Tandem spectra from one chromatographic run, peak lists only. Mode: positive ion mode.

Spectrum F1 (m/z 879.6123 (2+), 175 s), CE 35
Peak: 173.4591 / 12; Peak: 881.6140 / 100

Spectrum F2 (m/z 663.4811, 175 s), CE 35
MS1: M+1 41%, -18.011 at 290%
Peak: 246.8186 / 2; Peak: 327.0781 / 3; Peak: 353.2306 / 2; Peak: 363.8026 / 2; Peak: 383.1411 / 3
Peak: 439.2046 / 4; Peak: 495.2671 / 8; Peak: 551.3277 / 3; Peak: 607.3914 / 6; Peak: 663.4754 / 100

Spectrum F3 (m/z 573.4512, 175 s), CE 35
Peak: 89.0595 / 100; Peak: 95.0856 / 74; Peak: 133.0859 / 70; Peak: 145.8751 / 60; Peak: 277.2173 / 83
Peak: 326.0002 / 62; Peak: 476.2384 / 64; Peak: 497.0917 / 69; Peak: 555.4846 / 63; Peak: 567.3485 / 66

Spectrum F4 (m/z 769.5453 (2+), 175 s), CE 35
Peak: 133.0855 / 72; Peak: 173.4568 / 100; Peak: 173.4665 / 47; Peak: 177.1115 / 26; Peak: 211.5926 / 12
Peak: 221.1378 / 13; Peak: 571.2386 / 12; Peak: 786.9929 / 13; Peak: 932.8987 / 12; Peak: 1336.4657 / 12

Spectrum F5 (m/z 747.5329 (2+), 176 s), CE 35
Peak: 133.0855 / 100; Peak: 173.4581 / 48; Peak: 173.4671 / 10; Peak: 175.0961 / 8; Peak: 177.1117 / 40
Peak: 199.1247 / 9; Peak: 221.1378 / 18; Peak: 341.3416 / 13; Peak: 739.5164 / 15; Peak: 1161.9358 / 8

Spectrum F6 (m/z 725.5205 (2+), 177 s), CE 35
Peak: 133.0856 / 100; Peak: 134.0890 / 24; Peak: 147.3578 / 26; Peak: 147.3674 / 18; Peak: 173.4611 / 61
Peak: 177.1118 / 32; Peak: 178.1151 / 15; Peak: 718.5113 / 21; Peak: 727.0239 / 41; Peak: 727.5208 / 24

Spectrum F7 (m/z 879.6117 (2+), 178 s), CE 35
Peak: 173.4589 / 20; Peak: 881.6135 / 100

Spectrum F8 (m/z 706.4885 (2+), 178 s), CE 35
Peak: 133.0856 / 24; Peak: 173.4554 / 67; Peak: 173.4647 / 100; Peak: 184.0730 / 19; Peak: 706.4943 / 90
Peak: 834.4634 / 25; Peak: 878.4956 / 18; Peak: 921.5217 / 23; Peak: 1173.8076 / 23; Peak: 1174.8058 / 19

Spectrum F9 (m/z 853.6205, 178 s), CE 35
Peak: 98.9911 / 38; Peak: 102.9744 / 38; Peak: 113.9286 / 45; Peak: 118.9359 / 57; Peak: 123.9027 / 58
Peak: 183.8198 / 69; Peak: 235.9489 / 77; Peak: 528.4768 / 93; Peak: 612.2155 / 100; Peak: 825.0474 / 89

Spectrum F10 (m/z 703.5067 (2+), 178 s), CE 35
Peak: 133.0856 / 79; Peak: 173.4633 / 100; Peak: 177.1120 / 43; Peak: 265.1632 / 16; Peak: 517.4062 / 14
Peak: 695.4872 / 14; Peak: 784.2708 / 14; Peak: 809.2125 / 14; Peak: 916.0346 / 16; Peak: 1103.8468 / 14

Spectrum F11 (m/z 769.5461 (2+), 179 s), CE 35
Peak: 133.0855 / 100; Peak: 173.4636 / 38; Peak: 177.1116 / 63; Peak: 221.1380 / 29; Peak: 265.1638 / 13
Peak: 341.3417 / 14; Peak: 385.3673 / 11; Peak: 761.5342 / 18; Peak: 769.5456 / 24; Peak: 1212.8741 / 13

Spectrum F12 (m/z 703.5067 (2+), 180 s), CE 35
Peak: 133.0855 / 100; Peak: 134.0889 / 18; Peak: 173.4593 / 47; Peak: 177.1117 / 43; Peak: 178.1149 / 13
Peak: 184.0728 / 18; Peak: 221.6406 / 12; Peak: 705.0099 / 25; Peak: 705.4920 / 64; Peak: 1126.8293 / 15

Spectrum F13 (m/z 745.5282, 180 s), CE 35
Peak: 89.0594 / 73; Peak: 117.0902 / 47; Peak: 126.8698 / 54; Peak: 133.0857 / 91; Peak: 142.0473 / 46
Peak: 143.9948 / 44; Peak: 161.0943 / 54; Peak: 227.1284 / 55; Peak: 415.8532 / 57; Peak: 745.5234 / 100

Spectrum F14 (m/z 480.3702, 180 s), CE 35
Peak: 70.0650 / 44; Peak: 71.0852 / 58; Peak: 89.0595 / 80; Peak: 133.0856 / 64; Peak: 149.0231 / 73
Peak: 239.1488 / 100; Peak: 275.8056 / 37; Peak: 293.7416 / 39; Peak: 345.2261 / 38; Peak: 370.1270 / 40

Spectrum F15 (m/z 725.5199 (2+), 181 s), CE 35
Peak: 133.0855 / 100; Peak: 173.4608 / 49; Peak: 177.1117 / 56; Peak: 221.1379 / 31; Peak: 265.1639 / 16
Peak: 341.3407 / 26; Peak: 385.3675 / 16; Peak: 717.5092 / 12; Peak: 725.5186 / 21; Peak: 960.5924 / 13

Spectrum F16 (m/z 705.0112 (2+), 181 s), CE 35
Peak: 173.4562 / 100; Peak: 173.4658 / 96; Peak: 184.0728 / 85; Peak: 877.4995 / 48; Peak: 921.5116 / 51
Peak: 965.5524 / 45; Peak: 1053.5973 / 54; Peak: 1129.7747 / 47; Peak: 1173.8029 / 50; Peak: 1217.8329 / 44

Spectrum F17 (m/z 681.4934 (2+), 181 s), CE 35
Peak: 133.0855 / 100; Peak: 173.4561 / 37; Peak: 173.4657 / 31; Peak: 177.1116 / 51; Peak: 221.1380 / 20
Peak: 265.1646 / 12; Peak: 341.3411 / 15; Peak: 385.3688 / 13; Peak: 672.9808 / 10; Peak: 681.4944 / 8

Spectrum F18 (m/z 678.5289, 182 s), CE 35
Peak: 100.1117 / 18; Peak: 123.9840 / 4; Peak: 162.9458 / 4; Peak: 184.0729 / 28; Peak: 237.1805 / 4
Peak: 249.9436 / 4; Peak: 253.2765 / 4; Peak: 424.3420 / 4; Peak: 678.5289 / 100

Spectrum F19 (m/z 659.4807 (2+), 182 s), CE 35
Peak: 133.0854 / 100; Peak: 173.4541 / 15; Peak: 173.4636 / 66; Peak: 177.1116 / 58; Peak: 199.1248 / 21
Peak: 221.1377 / 29; Peak: 265.1641 / 16; Peak: 341.3413 / 24; Peak: 651.4692 / 18; Peak: 1124.8174 / 16

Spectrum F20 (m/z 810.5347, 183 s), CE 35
Peak: 109.1007 / 8; Peak: 127.9807 / 7; Peak: 139.8838 / 8; Peak: 184.0727 / 22; Peak: 199.1323 / 16
Peak: 221.1155 / 9; Peak: 244.8656 / 11; Peak: 574.4036 / 11; Peak: 587.4666 / 16; Peak: 810.5382 / 100

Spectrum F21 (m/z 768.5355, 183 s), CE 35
Peak: 87.0438 / 87; Peak: 89.0592 / 68; Peak: 122.8621 / 66; Peak: 133.0855 / 81; Peak: 184.8058 / 90
Peak: 252.7318 / 94; Peak: 298.1857 / 89; Peak: 335.7035 / 88; Peak: 407.9196 / 88; Peak: 731.4877 / 100

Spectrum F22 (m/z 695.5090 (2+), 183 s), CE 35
Peak: 133.0856 / 53; Peak: 173.4566 / 100; Peak: 173.4661 / 62; Peak: 337.2730 / 15; Peak: 614.4844 / 66
Peak: 615.4955 / 30; Peak: 748.7428 / 15; Peak: 1311.2587 / 14; Peak: 1344.9531 / 54; Peak: 1345.9526 / 76

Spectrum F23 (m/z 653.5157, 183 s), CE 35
Peak: 89.0598 / 32; Peak: 109.1010 / 34; Peak: 139.1115 / 100; Peak: 155.1066 / 37; Peak: 173.1168 / 71
Peak: 211.1320 / 63; Peak: 250.1041 / 36; Peak: 293.2103 / 66; Peak: 517.8556 / 32; Peak: 590.4792 / 61

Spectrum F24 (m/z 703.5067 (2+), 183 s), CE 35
Peak: 133.0855 / 100; Peak: 173.4574 / 52; Peak: 173.4675 / 16; Peak: 177.1117 / 62; Peak: 221.1379 / 33
Peak: 265.1638 / 15; Peak: 341.3399 / 15; Peak: 353.2172 / 16; Peak: 385.3683 / 22; Peak: 694.9917 / 18

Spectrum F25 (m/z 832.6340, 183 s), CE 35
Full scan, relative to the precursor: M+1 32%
Peak: 89.0594 / 100; Peak: 133.0853 / 71; Peak: 177.1116 / 45; Peak: 184.0729 / 37; Peak: 281.2474 / 35
Peak: 403.3466 / 40; Peak: 475.0399 / 39; Peak: 517.9838 / 39; Peak: 633.8339 / 45; Peak: 816.6141 / 74

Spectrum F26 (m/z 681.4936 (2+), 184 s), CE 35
Peak: 133.0855 / 100; Peak: 173.4572 / 79; Peak: 173.4665 / 32; Peak: 177.1117 / 48; Peak: 212.3932 / 11
Peak: 341.3420 / 22; Peak: 495.1031 / 11; Peak: 633.1545 / 11; Peak: 960.5959 / 13; Peak: 1063.2106 / 12

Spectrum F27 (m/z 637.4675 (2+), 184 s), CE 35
Peak: 133.0855 / 100; Peak: 155.0987 / 13; Peak: 173.4551 / 40; Peak: 173.4649 / 59; Peak: 177.1117 / 51
Peak: 199.1252 / 11; Peak: 221.1387 / 12; Peak: 253.8278 / 10; Peak: 265.1637 / 11; Peak: 1204.1931 / 10

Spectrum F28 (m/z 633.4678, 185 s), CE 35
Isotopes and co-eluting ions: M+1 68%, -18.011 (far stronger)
Peak: 91.0573 / 5; Peak: 150.1681 / 4; Peak: 204.8167 / 3; Peak: 265.7091 / 4; Peak: 319.2227 / 4
Peak: 353.2300 / 6; Peak: 497.1543 / 4; Peak: 503.3361 / 9; Peak: 615.4585 / 7; Peak: 633.4645 / 100

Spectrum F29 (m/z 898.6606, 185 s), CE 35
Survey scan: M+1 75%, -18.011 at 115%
Peak: 134.9877 / 46; Peak: 148.0185 / 55; Peak: 150.8331 / 48; Peak: 243.8410 / 60; Peak: 299.9733 / 64
Peak: 339.2877 / 67; Peak: 450.9624 / 64; Peak: 469.4580 / 68; Peak: 533.4189 / 100; Peak: 551.3940 / 87

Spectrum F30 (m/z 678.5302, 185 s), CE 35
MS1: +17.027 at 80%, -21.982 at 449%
Peak: 100.1117 / 40; Peak: 106.9016 / 24; Peak: 161.1587 / 22; Peak: 184.0728 / 64; Peak: 678.5289 / 100

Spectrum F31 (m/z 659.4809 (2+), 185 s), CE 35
Peak: 117.0906 / 15; Peak: 133.0855 / 100; Peak: 173.4618 / 60; Peak: 177.1117 / 58; Peak: 199.1250 / 19
Peak: 221.1376 / 35; Peak: 341.3410 / 19; Peak: 651.4675 / 21; Peak: 651.9707 / 16; Peak: 1081.8003 / 16

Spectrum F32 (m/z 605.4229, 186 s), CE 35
Peak: 152.1129 / 2; Peak: 158.9049 / 2; Peak: 254.9387 / 2; Peak: 261.8625 / 2; Peak: 284.8239 / 2
Peak: 374.0292 / 2; Peak: 409.1005 / 2; Peak: 545.4612 / 2; Peak: 587.4641 / 3; Peak: 605.4237 / 100

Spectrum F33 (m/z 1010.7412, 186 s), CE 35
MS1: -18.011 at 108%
Peak: 133.0854 / 48; Peak: 156.8085 / 48; Peak: 169.8510 / 52; Peak: 193.2018 / 49; Peak: 350.2316 / 55
Peak: 454.8856 / 56; Peak: 514.4821 / 60; Peak: 751.4614 / 65; Peak: 941.4972 / 70; Peak: 1010.7315 / 100

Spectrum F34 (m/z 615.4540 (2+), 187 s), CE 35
Peak: 173.4569 / 5; Peak: 319.2245 / 6; Peak: 321.2400 / 5; Peak: 599.4647 / 13; Peak: 617.4747 / 100

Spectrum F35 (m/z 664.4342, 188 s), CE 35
Peak: 89.0594 / 10; Peak: 95.0853 / 7; Peak: 133.0857 / 7; Peak: 275.1982 / 6; Peak: 277.2159 / 8
Peak: 496.2668 / 7; Peak: 552.3287 / 9; Peak: 629.4753 / 13; Peak: 647.4345 / 11; Peak: 664.4324 / 100

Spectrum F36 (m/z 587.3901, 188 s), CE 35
Peak: 89.0591 / 8; Peak: 96.8609 / 5; Peak: 133.0852 / 9; Peak: 178.8579 / 5; Peak: 249.1106 / 6
Peak: 273.8102 / 5; Peak: 308.2207 / 6; Peak: 333.2032 / 10; Peak: 335.2186 / 6; Peak: 587.3903 / 100

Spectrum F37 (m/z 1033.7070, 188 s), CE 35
Peak: 103.0312 / 14; Peak: 153.9780 / 20; Peak: 276.1335 / 25; Peak: 436.5039 / 24; Peak: 598.6995 / 27
Peak: 945.6135 / 48; Peak: 1033.7067 / 100

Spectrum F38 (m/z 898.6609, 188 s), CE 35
Peak: 109.1009 / 100; Peak: 121.1008 / 96; Peak: 152.9674 / 72; Peak: 290.3508 / 75; Peak: 441.2477 / 77
Peak: 493.3900 / 92; Peak: 596.1353 / 76; Peak: 607.4927 / 71; Peak: 681.3934 / 96; Peak: 699.3649 / 74

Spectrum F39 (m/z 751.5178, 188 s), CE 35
Peak: 168.8302 / 1; Peak: 179.1613 / 1; Peak: 212.1944 / 1; Peak: 242.7859 / 1; Peak: 375.3756 / 2
Peak: 456.3612 / 2; Peak: 541.0272 / 2; Peak: 595.4577 / 2; Peak: 661.4684 / 2; Peak: 751.5193 / 100

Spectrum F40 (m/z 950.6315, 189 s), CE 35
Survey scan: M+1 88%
Peak: 203.1062 / 13; Peak: 259.1687 / 100

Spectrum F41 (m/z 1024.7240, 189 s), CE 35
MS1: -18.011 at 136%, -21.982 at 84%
Peak: 180.2000 / 81; Peak: 186.0673 / 68; Peak: 227.1120 / 64; Peak: 227.9945 / 66; Peak: 324.8712 / 100
Peak: 370.1528 / 92; Peak: 376.0527 / 82; Peak: 530.7641 / 86; Peak: 664.4268 / 94; Peak: 949.2907 / 91

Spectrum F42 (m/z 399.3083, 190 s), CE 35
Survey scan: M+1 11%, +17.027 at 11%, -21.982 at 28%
Peak: 80.0808 / 1; Peak: 95.9792 / 1; Peak: 161.0289 / 1; Peak: 220.0689 / 1; Peak: 258.0850 / 1
Peak: 307.0013 / 1; Peak: 310.3098 / 1; Peak: 311.1875 / 1; Peak: 392.3233 / 1; Peak: 399.3076 / 100

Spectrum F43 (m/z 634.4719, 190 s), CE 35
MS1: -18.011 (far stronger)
Peak: 138.1686 / 4; Peak: 277.2160 / 8; Peak: 313.2191 / 4; Peak: 319.2248 / 5; Peak: 427.3203 / 4
Peak: 490.0732 / 4; Peak: 504.3411 / 5; Peak: 528.0858 / 5; Peak: 616.4646 / 7; Peak: 634.4681 / 100

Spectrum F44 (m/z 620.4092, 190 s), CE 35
Peak: 89.0595 / 5; Peak: 233.1886 / 4; Peak: 233.7560 / 4; Peak: 277.2159 / 5; Peak: 321.2411 / 4
Peak: 371.6882 / 4; Peak: 512.1606 / 4; Peak: 602.4789 / 4; Peak: 603.4095 / 7; Peak: 620.4080 / 100

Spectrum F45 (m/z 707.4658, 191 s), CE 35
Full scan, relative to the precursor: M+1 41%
Peak: 184.0741 / 57; Peak: 451.2324 / 76; Peak: 461.2538 / 50; Peak: 505.3517 / 90; Peak: 506.6195 / 58
Peak: 519.3657 / 60; Peak: 575.4156 / 51; Peak: 577.3730 / 93; Peak: 591.3886 / 100; Peak: 670.4387 / 50

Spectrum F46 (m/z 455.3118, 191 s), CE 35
Peak: 87.8913 / 37; Peak: 95.1249 / 42; Peak: 97.1009 / 52; Peak: 125.0953 / 42; Peak: 134.0361 / 39
Peak: 219.7706 / 38; Peak: 239.2362 / 47; Peak: 398.0757 / 41; Peak: 455.3075 / 100

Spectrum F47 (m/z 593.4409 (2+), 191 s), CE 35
Peak: 117.0906 / 10; Peak: 133.0855 / 100; Peak: 173.4565 / 21; Peak: 173.4658 / 16; Peak: 177.1117 / 33
Peak: 199.1252 / 10; Peak: 221.1379 / 19; Peak: 341.3408 / 8; Peak: 723.4360 / 6; Peak: 740.4650 / 7

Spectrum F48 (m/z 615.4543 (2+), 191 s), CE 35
Peak: 133.0854 / 100; Peak: 147.3540 / 21; Peak: 147.3639 / 12; Peak: 173.4585 / 47; Peak: 177.1118 / 42
Peak: 199.1247 / 14; Peak: 221.1378 / 24; Peak: 341.3408 / 12; Peak: 607.4435 / 12; Peak: 615.4587 / 89

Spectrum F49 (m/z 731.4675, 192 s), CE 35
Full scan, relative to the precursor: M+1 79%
Peak: 89.0600 / 58; Peak: 133.0861 / 85; Peak: 184.0739 / 86; Peak: 221.2313 / 42; Peak: 249.1110 / 97
Peak: 422.2643 / 39; Peak: 532.6931 / 39; Peak: 548.1013 / 43; Peak: 663.4832 / 100; Peak: 713.0974 / 42

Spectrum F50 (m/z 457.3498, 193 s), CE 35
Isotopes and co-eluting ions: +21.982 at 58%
Peak: 102.9739 / 3; Peak: 118.8862 / 3; Peak: 151.9124 / 3; Peak: 207.9357 / 3; Peak: 399.3076 / 4
Peak: 457.3495 / 100

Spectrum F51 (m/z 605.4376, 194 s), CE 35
Peak: 177.1266 / 16; Peak: 219.2269 / 12; Peak: 228.7678 / 12; Peak: 237.1090 / 100; Peak: 333.1727 / 13
Peak: 336.3242 / 22; Peak: 351.1841 / 14; Peak: 351.2147 / 33; Peak: 364.3206 / 22; Peak: 587.4514 / 16

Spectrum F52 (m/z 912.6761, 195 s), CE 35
Peak: 95.0852 / 74; Peak: 185.8976 / 56; Peak: 227.1269 / 84; Peak: 277.2167 / 76; Peak: 347.0097 / 59
Peak: 493.3889 / 82; Peak: 547.4015 / 96; Peak: 565.4078 / 100; Peak: 740.8380 / 60; Peak: 912.6675 / 74

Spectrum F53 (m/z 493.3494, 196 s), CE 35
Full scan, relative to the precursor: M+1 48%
Peak: 71.9061 / 2; Peak: 89.0593 / 3; Peak: 319.1931 / 28; Peak: 337.1661 / 3; Peak: 337.2039 / 12
Peak: 425.2660 / 25; Peak: 433.1733 / 24; Peak: 451.1841 / 44; Peak: 474.1984 / 3; Peak: 493.3486 / 100

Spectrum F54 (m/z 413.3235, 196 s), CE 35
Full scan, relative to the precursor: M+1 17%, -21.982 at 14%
Peak: 413.2572 / 1; Peak: 413.2892 / 6; Peak: 413.3234 / 100; Peak: 413.3876 / 1

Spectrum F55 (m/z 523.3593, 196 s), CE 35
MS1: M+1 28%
Peak: 70.0649 / 2; Peak: 71.0852 / 2; Peak: 95.0851 / 3; Peak: 200.2365 / 2; Peak: 252.9987 / 2
Peak: 277.2146 / 3; Peak: 295.2270 / 2; Peak: 404.0703 / 2; Peak: 455.1675 / 2; Peak: 523.3593 / 100

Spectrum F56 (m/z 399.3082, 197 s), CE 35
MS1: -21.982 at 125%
Peak: 144.0802 / 2; Peak: 173.0954 / 2; Peak: 206.0269 / 1; Peak: 227.1417 / 1; Peak: 289.8243 / 1
Peak: 296.2945 / 2; Peak: 399.3076 / 100

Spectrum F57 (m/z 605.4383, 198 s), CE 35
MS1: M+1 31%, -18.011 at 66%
Peak: 207.0987 / 22; Peak: 208.1065 / 4; Peak: 237.1093 / 54; Peak: 307.1877 / 10; Peak: 325.2112 / 12
Peak: 333.1742 / 7; Peak: 335.2190 / 9; Peak: 351.1847 / 8; Peak: 351.2144 / 11; Peak: 605.4295 / 100

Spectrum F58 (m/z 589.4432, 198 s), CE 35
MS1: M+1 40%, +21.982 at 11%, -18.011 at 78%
Peak: 317.2079 / 1; Peak: 335.2188 / 11; Peak: 589.4428 / 100

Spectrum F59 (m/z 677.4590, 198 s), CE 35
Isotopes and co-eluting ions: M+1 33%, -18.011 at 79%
Peak: 81.0694 / 2; Peak: 97.1006 / 2; Peak: 109.1005 / 1; Peak: 211.0931 / 2; Peak: 227.1263 / 2
Peak: 313.2717 / 2; Peak: 395.2027 / 2; Peak: 421.2182 / 2; Peak: 489.3523 / 3; Peak: 677.4539 / 100

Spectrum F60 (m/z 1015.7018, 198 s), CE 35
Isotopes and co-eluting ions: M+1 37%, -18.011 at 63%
Peak: 187.0616 / 3; Peak: 220.8113 / 3; Peak: 244.0418 / 2; Peak: 246.9286 / 2; Peak: 384.8225 / 3
Peak: 603.1122 / 3; Peak: 733.4483 / 3; Peak: 927.6122 / 11; Peak: 1015.7017 / 100

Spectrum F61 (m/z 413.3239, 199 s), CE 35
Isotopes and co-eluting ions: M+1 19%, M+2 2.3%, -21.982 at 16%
Peak: 130.0858 / 1; Peak: 413.3233 / 100

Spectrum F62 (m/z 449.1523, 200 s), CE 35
Peak: 155.0672 / 7; Peak: 197.8901 / 7; Peak: 245.8457 / 7; Peak: 287.2945 / 7; Peak: 319.1941 / 47
Peak: 337.2043 / 22; Peak: 431.3718 / 9; Peak: 431.4375 / 8; Peak: 449.1521 / 100

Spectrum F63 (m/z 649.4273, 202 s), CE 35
Peak: 135.8655 / 71; Peak: 306.8860 / 83; Peak: 310.7417 / 84; Peak: 312.9447 / 79; Peak: 354.1283 / 81
Peak: 488.2305 / 86; Peak: 510.9849 / 81; Peak: 551.7633 / 100; Peak: 634.9374 / 71

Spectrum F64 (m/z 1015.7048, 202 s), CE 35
Peak: 100.9545 / 50; Peak: 486.8049 / 97; Peak: 614.2922 / 86; Peak: 718.4231 / 91; Peak: 927.6093 / 100

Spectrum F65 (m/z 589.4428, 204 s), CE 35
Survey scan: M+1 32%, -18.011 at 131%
Peak: 118.9117 / 1; Peak: 118.9768 / 1; Peak: 155.1241 / 1; Peak: 196.0962 / 1; Peak: 317.2091 / 3
Peak: 335.2186 / 14; Peak: 589.4417 / 100

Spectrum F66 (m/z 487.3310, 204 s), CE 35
Peak: 130.0647 / 88; Peak: 130.8398 / 10; Peak: 193.0188 / 10; Peak: 301.2125 / 11; Peak: 326.2838 / 22
Peak: 354.2787 / 100; Peak: 454.0823 / 10; Peak: 462.9645 / 11; Peak: 474.9459 / 12; Peak: 487.3250 / 74

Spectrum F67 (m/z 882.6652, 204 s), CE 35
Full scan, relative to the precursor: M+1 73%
Peak: 116.9731 / 53; Peak: 163.1114 / 61; Peak: 173.0596 / 54; Peak: 227.1276 / 100; Peak: 229.9085 / 59
Peak: 231.7685 / 60; Peak: 237.9916 / 68; Peak: 442.4920 / 66; Peak: 513.2444 / 64; Peak: 682.8932 / 66

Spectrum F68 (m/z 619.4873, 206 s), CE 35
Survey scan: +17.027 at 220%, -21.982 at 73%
Peak: 113.0595 / 4; Peak: 120.0270 / 4; Peak: 184.0730 / 26; Peak: 311.6671 / 5; Peak: 321.2393 / 9
Peak: 333.1295 / 5; Peak: 337.2345 / 6; Peak: 425.8743 / 5; Peak: 502.5726 / 5; Peak: 619.4908 / 100

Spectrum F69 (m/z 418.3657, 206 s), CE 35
Peak: 69.0445 / 7; Peak: 114.0485 / 7; Peak: 120.8833 / 6; Peak: 127.8552 / 7; Peak: 184.9747 / 7
Peak: 418.3681 / 100

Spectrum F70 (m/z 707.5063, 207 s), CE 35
Peak: 165.1159 / 12; Peak: 198.7910 / 15; Peak: 207.8284 / 13; Peak: 214.0922 / 14; Peak: 297.0008 / 12
Peak: 388.6812 / 12; Peak: 467.9521 / 13; Peak: 533.3810 / 24; Peak: 619.4182 / 100; Peak: 689.4953 / 26

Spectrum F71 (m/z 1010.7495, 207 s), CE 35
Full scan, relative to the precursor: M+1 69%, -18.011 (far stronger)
Peak: 119.0853 / 50; Peak: 125.0960 / 40; Peak: 133.0858 / 47; Peak: 145.1706 / 41; Peak: 261.2220 / 44
Peak: 311.2605 / 47; Peak: 514.2115 / 57; Peak: 527.6352 / 47; Peak: 605.9528 / 48; Peak: 1010.7473 / 100

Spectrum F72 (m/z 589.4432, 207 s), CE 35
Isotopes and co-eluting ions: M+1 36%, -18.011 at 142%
Peak: 86.9770 / 1; Peak: 92.8690 / 1; Peak: 95.0819 / 1; Peak: 133.1598 / 1; Peak: 203.2270 / 1
Peak: 235.1301 / 3; Peak: 250.7617 / 1; Peak: 317.2088 / 2; Peak: 335.2188 / 24; Peak: 589.4417 / 100

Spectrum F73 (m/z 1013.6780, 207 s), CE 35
Peak: 151.1938 / 6; Peak: 160.1834 / 5; Peak: 227.8268 / 5; Peak: 314.8497 / 6; Peak: 338.8189 / 6
Peak: 351.7106 / 5; Peak: 1013.6820 / 100

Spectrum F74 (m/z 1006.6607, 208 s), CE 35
Peak: 219.1739 / 86; Peak: 259.1682 / 61; Peak: 321.1334 / 71; Peak: 377.1965 / 58; Peak: 415.1748 / 100
Peak: 469.1834 / 59; Peak: 527.2995 / 63; Peak: 599.3223 / 73; Peak: 653.2593 / 92; Peak: 709.3202 / 65

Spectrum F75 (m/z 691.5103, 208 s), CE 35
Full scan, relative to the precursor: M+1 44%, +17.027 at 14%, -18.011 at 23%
Peak: 86.0964 / 1; Peak: 89.0593 / 1; Peak: 115.9427 / 1; Peak: 150.9826 / 1; Peak: 164.0514 / 1
Peak: 236.7629 / 1; Peak: 353.2305 / 2; Peak: 409.2580 / 1; Peak: 447.3567 / 1; Peak: 691.5114 / 100

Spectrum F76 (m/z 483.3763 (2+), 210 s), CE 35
Peak: 133.0855 / 100; Peak: 173.4585 / 42; Peak: 177.1117 / 44; Peak: 221.1380 / 17; Peak: 283.1744 / 25
Peak: 284.1779 / 16; Peak: 340.2091 / 30; Peak: 466.3816 / 32; Peak: 503.3059 / 17; Peak: 547.3318 / 15

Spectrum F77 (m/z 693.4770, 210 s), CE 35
Peak: 152.1052 / 6; Peak: 294.2565 / 6; Peak: 296.0880 / 5; Peak: 462.7364 / 6; Peak: 693.4695 / 100

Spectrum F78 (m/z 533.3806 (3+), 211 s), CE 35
Peak: 133.0854 / 2; Peak: 163.4692 / 1; Peak: 173.4596 / 7; Peak: 177.1120 / 1; Peak: 195.0986 / 2
Peak: 221.1378 / 1; Peak: 381.7694 / 1; Peak: 516.3599 / 1; Peak: 533.3804 / 100; Peak: 1345.2579 / 1

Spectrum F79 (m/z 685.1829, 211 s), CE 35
Peak: 83.0854 / 67; Peak: 89.0595 / 73; Peak: 95.0851 / 100; Peak: 109.1008 / 60; Peak: 213.1119 / 79
Peak: 227.1269 / 67; Peak: 339.2890 / 78; Peak: 359.0284 / 73; Peak: 385.2221 / 62; Peak: 631.4882 / 53

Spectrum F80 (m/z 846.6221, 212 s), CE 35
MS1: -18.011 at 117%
Peak: 125.0955 / 53; Peak: 184.0728 / 86; Peak: 212.9915 / 34; Peak: 227.1274 / 100; Peak: 353.9032 / 43
Peak: 483.3673 / 43; Peak: 496.4359 / 39; Peak: 653.4613 / 62; Peak: 696.5624 / 43; Peak: 807.7515 / 43

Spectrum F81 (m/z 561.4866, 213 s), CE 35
Peak: 107.0849 / 22; Peak: 153.8851 / 22; Peak: 287.0337 / 20; Peak: 287.0534 / 19; Peak: 306.2056 / 90
Peak: 307.2088 / 100; Peak: 406.0815 / 17; Peak: 487.4164 / 20

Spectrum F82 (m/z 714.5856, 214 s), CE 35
Peak: 89.0599 / 61; Peak: 109.1014 / 95; Peak: 133.1587 / 64; Peak: 227.1278 / 64; Peak: 307.9582 / 67
Peak: 423.2403 / 87; Peak: 444.2732 / 61; Peak: 493.3917 / 100; Peak: 601.4416 / 98; Peak: 679.4742 / 71

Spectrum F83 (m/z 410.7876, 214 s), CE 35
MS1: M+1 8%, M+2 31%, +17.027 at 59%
Peak: 69.0696 / 100; Peak: 89.0597 / 58; Peak: 90.9753 / 45; Peak: 209.2094 / 48; Peak: 261.1355 / 53
Peak: 323.8708 / 49; Peak: 388.3941 / 50

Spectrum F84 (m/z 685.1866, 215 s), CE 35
Peak: 89.0595 / 100; Peak: 95.0853 / 54; Peak: 109.1010 / 66; Peak: 133.0855 / 46; Peak: 213.1117 / 43
Peak: 227.1269 / 59; Peak: 339.2898 / 65; Peak: 385.2250 / 44; Peak: 493.3911 / 47; Peak: 649.4647 / 39

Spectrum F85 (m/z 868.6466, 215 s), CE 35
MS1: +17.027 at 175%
Peak: 109.0088 / 26; Peak: 109.1008 / 40; Peak: 227.1274 / 100; Peak: 255.1053 / 41; Peak: 388.3184 / 46
Peak: 787.6087 / 58; Peak: 854.5583 / 53

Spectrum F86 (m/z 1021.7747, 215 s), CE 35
Peak: 121.9518 / 61; Peak: 128.0056 / 64; Peak: 183.9856 / 65; Peak: 186.8998 / 85; Peak: 229.1450 / 81
Peak: 258.9409 / 80; Peak: 293.2532 / 83; Peak: 328.2225 / 94; Peak: 699.5240 / 96; Peak: 879.4331 / 100

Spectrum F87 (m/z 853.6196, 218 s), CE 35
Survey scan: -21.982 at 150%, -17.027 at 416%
Peak: 175.0389 / 63; Peak: 175.8671 / 71; Peak: 182.9001 / 67; Peak: 311.6747 / 81; Peak: 355.0699 / 87
Peak: 358.1267 / 73; Peak: 361.2958 / 77; Peak: 430.0868 / 100; Peak: 633.0278 / 66; Peak: 745.5183 / 75

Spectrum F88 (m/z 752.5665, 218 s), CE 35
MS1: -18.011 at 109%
Peak: 87.0437 / 69; Peak: 117.0214 / 74; Peak: 117.0264 / 76; Peak: 131.9286 / 83; Peak: 186.0718 / 84
Peak: 351.2367 / 97; Peak: 519.6141 / 95; Peak: 600.7421 / 100

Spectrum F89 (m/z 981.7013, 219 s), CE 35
Peak: 113.0041 / 8; Peak: 172.8081 / 13; Peak: 320.2657 / 14; Peak: 537.5576 / 16; Peak: 669.9013 / 14
Peak: 924.5002 / 15; Peak: 959.3118 / 15; Peak: 981.6932 / 100

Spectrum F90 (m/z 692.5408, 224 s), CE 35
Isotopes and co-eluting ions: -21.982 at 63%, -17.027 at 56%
Peak: 81.0696 / 51; Peak: 81.9765 / 51; Peak: 160.9253 / 56; Peak: 184.0726 / 100; Peak: 223.2397 / 46
Peak: 227.0774 / 46; Peak: 322.8009 / 53; Peak: 468.1248 / 53; Peak: 496.2400 / 47; Peak: 629.4785 / 66

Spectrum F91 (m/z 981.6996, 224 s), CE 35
Peak: 196.9079 / 9; Peak: 250.2984 / 11; Peak: 312.3607 / 10; Peak: 350.9265 / 9; Peak: 390.7347 / 11
Peak: 492.9261 / 10; Peak: 511.0551 / 9; Peak: 512.3668 / 12; Peak: 530.1474 / 11; Peak: 981.6956 / 100

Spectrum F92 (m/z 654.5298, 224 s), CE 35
Peak: 81.0696 / 100; Peak: 95.0853 / 55; Peak: 103.0385 / 56; Peak: 133.0857 / 37; Peak: 274.8311 / 38
Peak: 293.2104 / 39; Peak: 325.2156 / 37; Peak: 355.2107 / 70; Peak: 465.3572 / 58; Peak: 493.3900 / 88

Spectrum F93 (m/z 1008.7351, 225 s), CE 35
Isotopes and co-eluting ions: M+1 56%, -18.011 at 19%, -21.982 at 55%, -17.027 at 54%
Peak: 161.0237 / 69; Peak: 170.1464 / 74; Peak: 176.9061 / 76; Peak: 191.0255 / 91; Peak: 193.0977 / 74
Peak: 223.9460 / 90; Peak: 302.0675 / 100; Peak: 411.0514 / 82; Peak: 455.7876 / 87; Peak: 993.7388 / 88

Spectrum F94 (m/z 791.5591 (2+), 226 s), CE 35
Peak: 147.3588 / 5; Peak: 173.4628 / 9; Peak: 184.0724 / 5; Peak: 793.5467 / 100

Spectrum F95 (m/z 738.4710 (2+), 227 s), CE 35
Peak: 173.4598 / 16; Peak: 655.3904 / 4; Peak: 679.3783 / 1; Peak: 697.3499 / 1; Peak: 738.4727 / 100
Peak: 1062.5283 / 1; Peak: 1437.9540 / 11; Peak: 1438.9622 / 3; Peak: 1453.9532 / 12; Peak: 1454.9528 / 4

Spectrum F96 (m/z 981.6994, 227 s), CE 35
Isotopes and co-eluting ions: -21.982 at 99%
Peak: 271.1895 / 4; Peak: 377.1065 / 4; Peak: 616.5021 / 4; Peak: 669.4662 / 4; Peak: 685.4638 / 4
Peak: 700.6910 / 4; Peak: 810.4127 / 4; Peak: 893.6084 / 7; Peak: 949.1669 / 4; Peak: 981.6968 / 100

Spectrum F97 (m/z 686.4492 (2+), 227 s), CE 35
Peak: 147.3539 / 4; Peak: 173.4624 / 8; Peak: 339.2889 / 4; Peak: 413.2518 / 4; Peak: 493.3877 / 5
Peak: 533.4183 / 4; Peak: 651.4813 / 3; Peak: 686.4477 / 100; Peak: 1349.9022 / 16; Peak: 1350.9060 / 18

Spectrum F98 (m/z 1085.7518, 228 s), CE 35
Peak: 135.1113 / 2; Peak: 211.8263 / 2; Peak: 250.7461 / 2; Peak: 276.7939 / 2; Peak: 325.1040 / 2
Peak: 410.6949 / 2; Peak: 460.3250 / 2; Peak: 572.0174 / 2; Peak: 991.0209 / 3; Peak: 1085.7509 / 100

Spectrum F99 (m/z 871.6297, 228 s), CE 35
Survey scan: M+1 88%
Peak: 95.0851 / 92; Peak: 108.9184 / 47; Peak: 184.0819 / 68; Peak: 195.8571 / 90; Peak: 474.6750 / 95
Peak: 521.2137 / 97; Peak: 632.2046 / 84; Peak: 796.2457 / 100

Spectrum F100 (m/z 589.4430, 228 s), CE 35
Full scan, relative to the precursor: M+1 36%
Peak: 195.0985 / 4; Peak: 221.1147 / 1; Peak: 317.2079 / 1; Peak: 335.2185 / 9; Peak: 589.4428 / 100

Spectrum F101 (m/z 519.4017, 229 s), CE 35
Peak: 89.0594 / 5; Peak: 90.9764 / 5; Peak: 133.0857 / 4; Peak: 319.2244 / 6; Peak: 324.1831 / 4
Peak: 460.2538 / 3; Peak: 479.1078 / 5; Peak: 484.4073 / 5; Peak: 501.3593 / 3; Peak: 519.4027 / 100

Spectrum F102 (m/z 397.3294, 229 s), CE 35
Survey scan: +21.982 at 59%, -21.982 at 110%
Peak: 70.0856 / 1; Peak: 89.0198 / 1; Peak: 151.9063 / 2; Peak: 178.8752 / 1; Peak: 248.7942 / 1
Peak: 314.2068 / 2; Peak: 329.2385 / 1; Peak: 333.1726 / 3; Peak: 338.1848 / 3; Peak: 397.3286 / 100

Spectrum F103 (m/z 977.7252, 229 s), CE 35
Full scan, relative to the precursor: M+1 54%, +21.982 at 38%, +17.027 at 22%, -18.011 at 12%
Peak: 109.1008 / 1; Peak: 353.2297 / 5; Peak: 393.2625 / 1; Peak: 647.4844 / 15; Peak: 721.4848 / 10
Peak: 977.7228 / 100

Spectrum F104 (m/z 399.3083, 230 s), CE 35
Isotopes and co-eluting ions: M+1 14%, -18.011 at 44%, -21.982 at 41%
Peak: 70.8979 / 1; Peak: 80.0016 / 1; Peak: 130.0869 / 1; Peak: 133.0867 / 1; Peak: 136.0837 / 1
Peak: 296.2936 / 2; Peak: 306.9745 / 1; Peak: 364.9671 / 1; Peak: 399.3074 / 100

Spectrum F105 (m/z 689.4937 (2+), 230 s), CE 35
Peak: 173.4629 / 7; Peak: 184.0728 / 7; Peak: 353.2294 / 4; Peak: 691.4096 / 6; Peak: 691.5082 / 100

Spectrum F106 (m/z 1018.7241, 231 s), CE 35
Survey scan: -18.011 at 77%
Peak: 307.8879 / 8; Peak: 353.2305 / 21; Peak: 602.1512 / 8; Peak: 649.3934 / 16; Peak: 673.5023 / 29
Peak: 745.5238 / 16; Peak: 845.6141 / 29; Peak: 901.6378 / 15; Peak: 931.6498 / 100; Peak: 1001.7267 / 22

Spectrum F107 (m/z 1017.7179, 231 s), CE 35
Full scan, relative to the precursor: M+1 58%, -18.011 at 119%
Peak: 226.7601 / 3; Peak: 356.1496 / 2; Peak: 582.2923 / 9; Peak: 673.5015 / 6; Peak: 687.4771 / 3
Peak: 709.2667 / 3; Peak: 735.4642 / 5; Peak: 929.6307 / 6; Peak: 999.7242 / 4; Peak: 1017.7195 / 100

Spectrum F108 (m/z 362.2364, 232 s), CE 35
Peak: 321.2094 / 100; Peak: 339.2203 / 72; Peak: 362.2365 / 7

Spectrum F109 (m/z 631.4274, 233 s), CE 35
Peak: 229.0744 / 30; Peak: 243.0902 / 10; Peak: 255.0901 / 24; Peak: 269.1054 / 27; Peak: 319.1937 / 13
Peak: 327.2261 / 9; Peak: 333.1731 / 44; Peak: 349.1987 / 16; Peak: 351.1841 / 100; Peak: 369.1952 / 50

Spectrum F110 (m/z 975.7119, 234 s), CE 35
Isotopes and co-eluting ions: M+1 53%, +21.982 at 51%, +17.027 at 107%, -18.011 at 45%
Peak: 233.0523 / 1; Peak: 252.8565 / 1; Peak: 351.2155 / 3; Peak: 353.2303 / 2; Peak: 645.4703 / 6
Peak: 647.4851 / 6; Peak: 719.4711 / 9; Peak: 720.5345 / 2; Peak: 957.7124 / 2; Peak: 975.7092 / 100

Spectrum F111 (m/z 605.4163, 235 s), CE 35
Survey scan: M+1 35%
Peak: 184.0719 / 2; Peak: 229.0737 / 7; Peak: 251.0944 / 2; Peak: 333.1731 / 6; Peak: 351.1833 / 19
Peak: 369.1935 / 5; Peak: 485.2952 / 3; Peak: 503.3024 / 9; Peak: 587.4974 / 3; Peak: 605.4201 / 100

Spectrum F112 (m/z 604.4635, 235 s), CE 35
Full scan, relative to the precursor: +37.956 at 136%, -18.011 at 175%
Peak: 89.0594 / 6; Peak: 304.1901 / 10; Peak: 321.2094 / 18; Peak: 322.1997 / 12; Peak: 322.2166 / 6
Peak: 339.2204 / 10; Peak: 340.2237 / 11; Peak: 466.1807 / 5; Peak: 586.4924 / 18; Peak: 604.4594 / 100

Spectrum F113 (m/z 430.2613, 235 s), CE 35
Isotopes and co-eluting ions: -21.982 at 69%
Peak: 358.3076 / 100; Peak: 394.2849 / 7; Peak: 430.2606 / 8

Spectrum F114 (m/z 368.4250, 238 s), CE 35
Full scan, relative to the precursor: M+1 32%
Peak: 71.0853 / 1; Peak: 173.4589 / 7; Peak: 368.4249 / 100

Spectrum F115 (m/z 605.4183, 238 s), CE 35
Peak: 88.0999 / 2; Peak: 125.9819 / 1; Peak: 269.1050 / 3; Peak: 333.1749 / 2; Peak: 334.3813 / 2
Peak: 351.1838 / 7; Peak: 369.1950 / 6; Peak: 587.4980 / 3; Peak: 605.4219 / 100

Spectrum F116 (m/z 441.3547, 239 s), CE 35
Peak: 78.9846 / 2; Peak: 89.0593 / 2; Peak: 208.8640 / 2; Peak: 212.7635 / 2; Peak: 217.9031 / 2
Peak: 234.7941 / 2; Peak: 246.2354 / 2; Peak: 267.9044 / 2; Peak: 267.9203 / 2; Peak: 441.3549 / 100

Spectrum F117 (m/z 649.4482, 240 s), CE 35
Peak: 144.1346 / 2; Peak: 337.2350 / 2; Peak: 442.1776 / 2; Peak: 508.6823 / 2; Peak: 549.4825 / 2
Peak: 565.7278 / 2; Peak: 640.6165 / 2; Peak: 649.4477 / 100

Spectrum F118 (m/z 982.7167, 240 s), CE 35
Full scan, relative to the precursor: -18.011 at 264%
Peak: 277.2154 / 94; Peak: 294.8664 / 84; Peak: 329.7592 / 89; Peak: 480.8541 / 97; Peak: 568.3596 / 79
Peak: 589.4781 / 88; Peak: 672.4245 / 84; Peak: 745.6684 / 82; Peak: 908.4520 / 100; Peak: 965.7067 / 80

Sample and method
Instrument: Obitrap ID-X Tribrid
Method: reversed-phase C18, positive ESI, lipidomics
Run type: pooled QC
Sample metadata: material: Bone
Study: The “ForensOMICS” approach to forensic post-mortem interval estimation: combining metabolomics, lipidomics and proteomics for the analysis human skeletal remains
